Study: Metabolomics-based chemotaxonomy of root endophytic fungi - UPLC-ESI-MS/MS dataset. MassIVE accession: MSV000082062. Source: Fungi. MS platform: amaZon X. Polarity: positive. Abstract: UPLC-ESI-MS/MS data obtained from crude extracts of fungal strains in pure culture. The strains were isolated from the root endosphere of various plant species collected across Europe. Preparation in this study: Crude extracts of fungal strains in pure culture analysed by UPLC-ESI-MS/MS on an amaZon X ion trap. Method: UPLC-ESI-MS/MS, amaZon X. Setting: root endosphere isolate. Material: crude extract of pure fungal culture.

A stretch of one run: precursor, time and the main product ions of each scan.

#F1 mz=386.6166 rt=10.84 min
314.287:999 116.110:746 296.310:305 315.293:281 368.332:245 369.329:108 324.311:70 117.096:68 297.278:57 350.428:40

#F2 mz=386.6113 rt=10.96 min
328.246:999 368.244:950 314.316:779 324.383:500 310.339:405 296.247:393 315.216:231 329.322:171 368.390:160 325.194:151 311.173:95 350.305:88 196.129:77 276.023:71

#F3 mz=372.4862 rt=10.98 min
116.142:999 300.269:972 354.276:852 353.271:706 282.309:507 283.236:358 268.313:306 328.291:234 325.305:223 355.064:219 227.007:178 301.233:166 355.295:132 370.887:131

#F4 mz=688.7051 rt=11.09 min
671.329:999 503.231:190 668.596:119 672.410:118 301.165:114 669.447:84 672.172:80 627.400:79 257.139:59 504.293:51 221.052:51 670.799:45

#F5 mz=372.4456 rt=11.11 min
116.146:999 300.228:898 354.309:846 282.233:549 353.255:344 283.171:322 355.029:225 370.303:215 325.328:214 349.806:151 227.040:142 119.897:138 311.267:135 334.192:105

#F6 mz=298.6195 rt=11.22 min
279.153:999 280.179:485 177.120:421 279.297:413 169.053:285 127.022:269 267.116:227 281.053:211 262.084:206 216.990:200 187.209:199 175.144:141 180.052:127 133.175:106

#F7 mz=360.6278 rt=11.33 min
268.308:999 269.310:191 341.269:166 342.236:50

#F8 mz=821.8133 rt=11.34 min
572.098:999 803.194:788 641.068:738 702.253:690 775.243:604 596.134:470 625.086:378 776.260:357 573.062:280 804.206:251 793.270:231 703.198:198 580.141:178 581.216:176

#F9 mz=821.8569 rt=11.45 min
803.277:999 572.126:856 775.247:577 641.125:564 596.074:515 702.223:385 776.216:382 802.490:303 599.214:292 804.165:288 703.258:215 538.060:212 625.060:208 600.169:203

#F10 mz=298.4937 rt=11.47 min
281.179:999 274.990:992 187.053:950 241.150:892 279.253:797 261.308:779 185.928:691 255.153:670 278.254:647 278.785:615 179.116:603 129.136:545 152.963:540 279.901:522

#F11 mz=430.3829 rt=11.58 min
412.249:999 413.260:316 311.336:122 394.254:81 395.295:63

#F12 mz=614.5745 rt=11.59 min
415.207:999 597.233:210 416.234:149 598.407:53 327.139:49 371.169:48 309.160:40
